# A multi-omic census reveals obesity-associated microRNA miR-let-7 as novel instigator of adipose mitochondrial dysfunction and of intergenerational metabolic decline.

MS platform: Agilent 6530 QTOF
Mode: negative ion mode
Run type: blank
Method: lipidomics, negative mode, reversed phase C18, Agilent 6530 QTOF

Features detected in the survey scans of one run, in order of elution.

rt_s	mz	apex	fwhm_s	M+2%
829	181.073	1.1e3	10	-
829	385.173	1.0e3	9	-
829	666.958	9.9e2	6	-
829	758.992	9.4e2	7	-
829	217.167	9.2e2	3	-
830	301.008	1.5e3	7	-
830	363.143	1.4e3	19	-
830	370.013	1.3e3	17	-
830	381.171	1.2e3	3	-
830	170.015	1.1e3	6	-
830	881.027	1.1e3	5	-
830	334.019	1.0e3	5	-
830	624.976	1.0e3	11	-
830	706.982	1.0e3	49	-
830	584.954	1.0e3	18	-
830	627.218	9.8e2	8	-
831	422.140	1.3e3	6	-
831	457.004	1.3e3	15	-
831	774.004	1.2e3	29	-
831	198.047	1.1e3	6	-
831	171.137	9.9e2	8	-
831	217.127	1.5e3	6	-
831	270.094	1.5e3	34	-
831	531.012	1.5e3	11	-
831	219.012	1.0e3	2	-
832	142.120	1.3e3	6	-
832	933.004	1.0e3	21	-
832	676.999	1.0e3	9	-
832	1045.014	9.2e2	15	-
832	1126.049	9.1e2	7	-
832	311.171	1.6e3	12	-
832	203.107	1.4e3	8	-
832	239.005	1.2e3	6	-
832	404.993	1.2e3	6	-
832	825.016	9.3e2	5	-
833	99.011	1.1e3	3	-
833	456.036	9.8e2	2	-
833	958.986	1.4e3	19	-
833	297.249	1.0e3	6	-
833	385.005	9.9e2	5	-
